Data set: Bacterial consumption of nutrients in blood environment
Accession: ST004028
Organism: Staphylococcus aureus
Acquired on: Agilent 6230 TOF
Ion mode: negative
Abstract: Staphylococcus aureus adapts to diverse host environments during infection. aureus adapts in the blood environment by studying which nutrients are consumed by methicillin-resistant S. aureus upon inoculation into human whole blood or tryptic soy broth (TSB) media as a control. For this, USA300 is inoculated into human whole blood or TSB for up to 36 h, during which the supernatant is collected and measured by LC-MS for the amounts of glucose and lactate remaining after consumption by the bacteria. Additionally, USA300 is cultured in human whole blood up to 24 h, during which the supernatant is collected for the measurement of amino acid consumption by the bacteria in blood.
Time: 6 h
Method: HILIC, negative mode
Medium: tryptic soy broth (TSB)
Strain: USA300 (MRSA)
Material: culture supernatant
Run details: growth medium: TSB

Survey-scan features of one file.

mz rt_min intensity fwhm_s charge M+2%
239.017 4.39 1.7e4 13 - -
235.105 4.39 1.5e4 34 - -
158.990 4.39 1.5e4 153 - -
273.088 4.39 1.4e4 16 - -
248.049 4.39 1.3e4 36 - -
210.073 4.39 1.0e4 32 - -
192.939 4.39 8.6e3 54 - -
597.274 4.39 8.1e3 15 - -
589.316 4.39 8.0e3 14 - -
226.069 4.39 7.7e3 21 - -
332.131 4.39 7.2e3 7 - -
289.137 4.41 4.3e4 23 - -
271.084 4.41 3.9e4 33 - -
403.139 4.41 2.1e4 15 - -
219.043 4.41 2.1e4 13 - -
351.093 4.41 1.7e4 19 - -
439.288 4.41 1.6e4 20 - -
320.139 4.41 1.4e4 19 - -
263.106 4.41 1.4e4 18 - -
405.192 4.41 1.2e4 11 - -
355.121 4.41 1.1e4 5 - -
749.385 4.41 1.1e4 19 - -
611.193 4.41 9.9e3 43 - -
578.309 4.41 8.2e3 20 - -
625.305 4.41 7.8e3 15 - -
588.318 4.41 7.7e3 27 - -
286.947 4.41 6.4e3 12 - -
558.280 4.41 5.8e3 12 - -
215.138 4.43 5.1e4 32 1 -
329.134 4.43 4.6e4 27 - -
481.242 4.43 2.2e4 38 - -
436.234 4.43 2.1e4 41 - -
291.091 4.43 1.3e4 10 - -
573.315 4.43 1.3e4 40 - -
310.106 4.43 1.1e4 39 - -
491.238 4.43 1.1e4 7 - -
65.999 4.43 1.0e4 59 - -
316.044 4.43 9.9e3 29 - -
621.241 4.43 8.3e3 8 - -
503.253 4.43 7.1e3 16 - -
732.386 4.43 6.7e3 7 - -
426.178 4.44 2.2e4 62 - -
478.209 4.44 1.7e4 14 - -
320.148 4.44 1.4e4 21 - -
346.153 4.44 9.8e3 26 - -
378.918 4.44 8.1e3 31 - -
739.195 4.44 7.7e3 9 - -
1021.599 4.44 7.4e3 15 - -
442.222 4.46 4.8e4 12 - -
472.197 4.46 1.7e4 24 - -
717.214 4.46 1.3e4 17 - -
311.111 4.46 1.3e4 15 - -
536.199 4.46 8.3e3 11 - -
506.249 4.46 8.3e3 12 - -
334.148 4.46 8.2e3 7 - -
730.338 4.46 7.6e3 9 - -
385.149 4.46 7.0e3 9 - -
520.243 4.46 6.8e3 9 - -
569.242 4.46 6.1e3 23 - -
117.018 4.46 5.9e3 6 - -
606.303 4.46 5.8e3 11 - -
659.367 4.46 5.7e3 16 - -
455.241 4.48 4.6e4 18 - -
279.101 4.48 4.2e4 31 - -
443.241 4.48 2.2e4 24 - -
390.173 4.48 2.1e4 18 - -
287.128 4.48 2.1e4 12 - -
301.130 4.48 1.7e4 13 - -
478.216 4.48 1.6e4 13 - -
456.214 4.48 1.5e4 9 - -
521.171 4.48 1.5e4 11 - -
585.275 4.48 1.4e4 9 - -
571.266 4.48 9.6e3 18 - -
411.112 4.48 8.6e3 7 - -
502.248 4.48 7.2e3 7 - -
625.297 4.48 6.6e3 13 - -
511.060 4.48 6.4e3 5 - -
499.185 4.49 5.0e4 24 - -
451.060 4.49 1.5e4 15 - -
537.107 4.49 1.4e4 11 - -
642.291 4.49 1.2e4 6 - -
591.278 4.49 6.6e3 8 - -
845.399 4.49 6.4e3 7 - -
536.283 4.49 5.9e3 9 - -
524.242 4.49 5.7e3 13 - -
422.198 4.51 1.3e4 16 - -
331.177 4.51 1.3e4 6 - -
586.287 4.51 1.0e4 38 - -
461.088 4.51 1.0e4 12 - -
747.232 4.51 7.4e3 6 - -
968.007 4.51 7.0e3 52 - -
459.091 4.53 2.6e4 12 - -
449.059 4.53 2.3e4 14 - -
593.227 4.53 1.9e4 17 - -
369.168 4.53 1.8e4 11 - -
473.060 4.53 1.3e4 14 - -
527.078 4.53 1.3e4 12 - -
696.351 4.53 1.2e4 14 - -
413.234 4.53 1.2e4 22 - -
656.318 4.53 9.9e3 17 - -
264.115 4.53 9.3e3 12 - -
534.289 4.53 7.4e3 15 - -
732.373 4.53 6.6e3 9 - -
697.345 4.53 6.6e3 7 - -
932.233 4.54 2.3e4 15 1 -
453.101 4.54 1.8e4 15 - -
422.129 4.54 1.6e4 7 - -
500.189 4.54 1.5e4 21 - -
427.194 4.54 1.2e4 7 - -
176.091 4.54 6.9e3 26 - -
535.189 4.54 6.3e3 6 - -
888.269 4.56 4.7e4 14 1 19
910.252 4.56 3.2e4 14 1 17
387.123 4.56 2.3e4 11 - -
348.167 4.56 1.8e4 6 - -
443.631 4.56 1.5e4 13 - -
439.186 4.56 1.2e4 8 - -
954.216 4.56 1.1e4 16 - -
272.078 4.56 1.1e4 7 - -
557.265 4.56 9.9e3 45 - -
618.311 4.56 9.2e3 40 - -
236.092 4.56 8.4e3 10 - -
621.247 4.56 8.3e3 6 - -
686.342 4.56 7.4e3 9 - -
775.217 4.56 7.1e3 13 - -
589.120 4.56 6.6e3 10 - -
622.252 4.56 5.7e3 7 - -
735.205 4.56 5.7e3 8 - -
691.238 4.58 3.1e4 12 1 -
601.248 4.58 2.3e4 17 - -
781.398 4.58 1.6e4 13 1 -
713.216 4.58 1.5e4 13 - -
642.303 4.58 1.4e4 11 - -
480.241 4.58 1.3e4 12 - -
273.086 4.58 1.1e4 15 - -
290.131 4.58 9.9e3 11 - -
307.092 4.58 9.0e3 11 - -
280.104 4.58 7.4e3 25 - -
765.366 4.58 5.8e3 8 - -
434.155 4.59 1.5e4 40 - -
602.268 4.59 8.0e3 11 - -
381.179 4.61 2.2e4 11 - -
531.233 4.61 1.3e4 5 - -
753.237 4.61 1.0e4 16 - -
182.032 4.61 6.1e3 9 - -
465.242 4.63 3.0e4 42 - -
758.249 4.63 1.7e4 6 1 -
662.259 4.63 1.4e4 6 - -
130.086 4.63 9.4e3 34 - -
192.028 4.63 8.8e3 12 - -
494.231 4.63 8.7e3 37 - -
272.119 4.63 7.4e3 8 - -
572.290 4.63 7.0e3 14 - -
549.258 4.63 6.5e3 7 - -
348.089 4.63 6.4e3 5 - -
492.230 4.63 5.7e3 6 - -
412.172 4.64 5.1e4 45 - -
301.095 4.64 3.0e4 18 - -
357.132 4.64 2.8e4 27 - -
380.093 4.64 2.8e4 14 - -
304.077 4.64 1.8e4 7 - -
417.207 4.64 1.8e4 7 - -
798.404 4.64 7.3e3 9 - -
452.217 4.64 6.4e3 7 - -
1037.999 4.64 6.1e3 12 - -
413.168 4.66 1.4e4 19 - -
351.075 4.66 6.9e3 7 - -
512.228 4.66 6.3e3 7 - -
332.142 4.66 5.7e3 13 - -
311.100 4.68 2.5e4 8 - -
186.017 4.68 2.5e4 11 - -
379.188 4.68 1.7e4 7 - -
407.182 4.68 1.7e4 19 - -
423.210 4.68 1.6e4 6 - -
404.204 4.68 1.5e4 16 - -
384.144 4.68 1.3e4 6 1 -
313.081 4.68 1.2e4 11 - -
150.041 4.68 7.7e3 9 - -
220.070 4.68 6.7e3 12 - -
845.271 4.68 6.7e3 7 - -
488.259 4.69 2.6e4 14 - -
275.121 4.69 1.9e4 12 - -
184.020 4.69 1.1e4 18 - -
258.070 4.69 9.2e3 19 - -
188.017 4.69 7.5e3 5 - -
247.968 4.69 7.0e3 8 - -
264.034 4.69 6.8e3 4 - -
783.100 4.69 5.9e3 5 - -
229.118 4.71 3.7e4 7 - -
442.184 4.71 2.3e4 9 - -
725.141 4.71 1.9e4 12 - -
405.206 4.71 1.1e4 9 - -
258.021 4.71 7.5e3 7 - -
133.923 4.71 6.7e3 11 - -
132.924 4.73 4.8e4 17 - -
703.158 4.73 4.6e4 13 1 -
632.296 4.73 4.5e4 8 - -
93.007 4.73 4.3e4 99 - -
381.187 4.73 2.0e4 6 - -
490.186 4.73 1.8e4 21 - -
506.244 4.73 1.3e4 10 - -
439.188 4.73 1.1e4 4 - -
240.097 4.73 8.9e3 13 - -
509.229 4.73 6.3e3 4 - -
544.287 4.73 5.8e3 7 - -
389.122 4.74 3.7e4 6 - -
397.156 4.74 8.3e3 8 - -
479.130 4.74 6.9e3 5 - -
694.273 4.76 8.4e3 79 - -
306.117 4.76 6.5e3 11 - -
335.087 4.78 1.7e4 33 - -
423.203 4.78 1.5e4 5 - -
524.248 4.78 1.2e4 15 - -
285.000 4.78 8.6e3 5 - -
808.304 4.79 1.5e4 4 - -
355.128 4.79 1.5e4 22 - -
261.041 4.81 3.0e4 4 - -
607.217 4.81 1.9e4 11 - -
329.028 4.81 1.7e4 5 - -
291.115 4.81 8.7e3 9 - -
586.267 4.83 3.8e4 12 1 -
249.087 4.83 3.7e4 4 - -
487.116 4.83 2.1e4 4 - -
586.334 4.83 2.0e4 7 - -
498.144 4.83 1.4e4 4 - -
303.008 4.83 1.4e4 4 - -
752.406 4.83 1.3e4 9 - -
625.285 4.83 1.2e4 9 - -
614.302 4.83 1.0e4 10 - -
171.005 4.84 4.7e4 11 - -
180.065 4.84 4.5e4 10 - -
327.124 4.84 4.2e4 25 - -
390.180 4.84 3.3e4 22 - -
272.121 4.84 2.5e4 5 - -
294.122 4.84 2.2e4 11 - -
756.471 4.84 8.8e3 11 - -
221.091 4.86 4.2e4 15 - -
415.208 4.86 3.5e4 6 - -
479.254 4.86 3.4e4 7 - -
430.179 4.86 3.3e4 5 - -
472.218 4.86 3.0e4 4 - -
275.071 4.86 2.5e4 15 - -
501.240 4.86 2.4e4 18 - -
458.199 4.86 2.3e4 39 - -
255.056 4.86 2.3e4 7 - -
458.260 4.86 2.1e4 32 - -
320.154 4.86 1.9e4 6 - -
596.287 4.86 1.8e4 56 - -
232.059 4.86 1.8e4 5 - -
481.236 4.86 1.8e4 16 - -
513.232 4.86 1.7e4 24 - -
466.138 4.86 1.6e4 8 - -
544.304 4.86 1.6e4 6 - -
520.268 4.86 1.5e4 20 - -
499.228 4.86 1.5e4 18 - -
631.375 4.86 1.3e4 7 - -
220.074 4.86 1.2e4 4 - -
638.330 4.86 1.2e4 10 - -
531.214 4.86 1.2e4 11 - -
298.104 4.86 1.2e4 16 - -
614.306 4.86 1.1e4 12 - -
385.241 4.86 1.1e4 5 - -
726.465 4.86 1.0e4 8 - -
561.294 4.86 9.9e3 10 - -
500.268 4.86 9.8e3 7 - -
444.195 4.88 5.1e4 38 - -
345.126 4.88 4.9e4 23 - -
627.404 4.88 4.8e4 15 1 36
523.239 4.88 4.5e4 26 - -
465.244 4.88 4.2e4 11 1 -
451.237 4.88 4.0e4 10 - -
202.120 4.88 3.9e4 13 - -
410.241 4.88 3.6e4 13 - -
287.078 4.88 3.3e4 8 - -
475.240 4.88 3.0e4 5 - -
403.218 4.88 2.9e4 25 - -
399.223 4.88 2.8e4 5 - -
477.262 4.88 2.7e4 4 - -
386.141 4.88 2.6e4 14 - -
311.047 4.88 2.4e4 20 - -
428.186 4.88 2.3e4 13 - -
560.313 4.88 2.3e4 18 - -
645.365 4.88 2.1e4 15 1 -
524.338 4.88 2.1e4 15 - -
483.218 4.88 2.1e4 25 - -
180.972 4.88 1.9e4 14 - -
459.232 4.88 1.9e4 7 - -
289.081 4.88 1.2e4 17 - -
372.141 4.88 1.1e4 6 - -
598.284 4.88 1.1e4 54 - -
480.231 4.88 1.0e4 13 - -
766.501 4.88 1.0e4 7 - -
290.121 4.88 9.3e3 5 - -
498.222 4.88 8.8e3 15 - -
379.207 4.89 5.1e4 4 - -
232.122 4.89 4.1e4 8 - -
440.193 4.89 4.0e4 8 - -
270.097 4.89 2.4e4 9 - -
539.140 4.89 2.1e4 17 - -
529.261 4.89 1.4e4 6 - -
262.130 4.89 1.4e4 16 - -
502.317 4.89 9.4e3 8 - -
398.174 4.91 4.6e4 4 - -
781.516 4.91 1.5e4 4 - -
306.013 4.91 8.5e3 4 - -
503.283 4.93 3.8e4 6 1 -
467.231 4.93 2.6e4 8 - -
617.281 4.93 1.6e4 4 - -
543.254 4.93 1.1e4 45 - -
579.321 4.94 5.1e4 12 - -
248.054 4.94 3.1e4 6 - -
360.161 4.94 2.8e4 7 - -
451.118 4.94 2.6e4 4 - -
613.308 4.94 2.6e4 21 - -
361.150 4.94 2.5e4 4 - -
493.235 4.94 2.4e4 50 - -
226.075 4.94 2.4e4 6 - -
592.305 4.94 2.2e4 8 - -
469.227 4.94 2.2e4 8 - -
718.411 4.94 2.1e4 18 - -
685.384 4.94 2.1e4 19 - -
790.461 4.94 2.1e4 4 - -
218.041 4.94 2.0e4 4 - -
588.349 4.94 2.0e4 4 - -
585.282 4.94 1.9e4 17 - -
508.262 4.94 1.9e4 15 - -
601.256 4.94 1.5e4 8 - -
659.376 4.94 1.3e4 13 - -
647.367 4.94 1.3e4 8 - -
652.334 4.94 1.3e4 9 - -
597.287 4.94 1.2e4 24 - -
594.309 4.94 1.2e4 6 - -
537.236 4.94 1.1e4 16 - -
703.390 4.94 1.1e4 15 - -
484.222 4.94 9.9e3 6 - -
443.248 4.96 4.2e4 17 - -
574.352 4.96 4.0e4 16 - -
507.251 4.96 3.8e4 9 - -
407.190 4.96 3.5e4 11 - -
287.117 4.96 3.4e4 8 - -
319.112 4.96 3.0e4 6 - -
548.302 4.96 2.8e4 14 - -
671.396 4.96 2.8e4 20 1 -
547.303 4.96 2.7e4 21 - -
509.252 4.96 2.7e4 8 - -
422.190 4.96 2.4e4 12 - -
661.382 4.96 2.3e4 16 - -
620.324 4.96 2.2e4 5 - -
696.427 4.96 2.1e4 14 - -
502.245 4.96 1.6e4 11 - -
606.311 4.96 1.6e4 13 - -
603.360 4.96 1.6e4 14 - -
550.306 4.96 1.5e4 6 - -
480.223 4.96 1.5e4 9 - -
621.336 4.96 1.5e4 7 - -
751.386 4.96 1.4e4 4 - -
605.322 4.96 1.4e4 17 - -
608.299 4.96 1.4e4 14 - -
636.325 4.96 1.3e4 12 - -
677.365 4.96 1.2e4 14 - -
515.238 4.96 1.2e4 8 - -
575.342 4.96 1.2e4 6 - -
663.365 4.96 1.1e4 17 - -
782.414 4.96 1.1e4 5 - -
611.282 4.96 9.6e3 12 - -
707.373 4.96 9.3e3 6 - -
697.416 4.96 9.0e3 8 - -
776.453 4.98 5.1e4 6 1 -
735.392 4.98 4.1e4 6 1 -
317.093 4.98 2.6e4 27 - -
529.253 4.98 2.1e4 6 - -
632.346 4.98 9.2e3 5 - -
370.151 4.99 5.0e4 8 - -
818.323 4.99 4.7e4 5 - -
230.011 4.99 4.5e4 8 - -
479.241 4.99 2.9e4 9 - -
402.156 4.99 2.7e4 9 - -
130.086 4.99 2.4e4 10 - -
372.147 4.99 2.3e4 9 - -
538.355 4.99 2.2e4 6 - -
610.297 4.99 2.0e4 18 - -
228.142 4.99 1.8e4 14 - -
166.062 4.99 1.7e4 5 - -
580.306 4.99 1.7e4 4 - -
461.083 4.99 1.4e4 5 - -
176.089 4.99 1.4e4 8 - -
595.365 4.99 1.3e4 7 - -
514.313 5.01 4.2e4 17 - -
613.387 5.01 3.6e4 18 1 -
669.394 5.01 3.4e4 13 - -
373.211 5.01 2.9e4 7 - -
341.130 5.01 2.0e4 18 - -
351.181 5.01 1.9e4 7 - -
303.088 5.01 1.8e4 24 - -
426.166 5.01 1.5e4 7 - -
655.177 5.01 1.5e4 7 - -
345.038 5.01 1.3e4 5 - -
451.127 5.01 1.3e4 5 - -
396.034 5.01 1.3e4 4 - -
655.260 5.01 1.2e4 5 - -
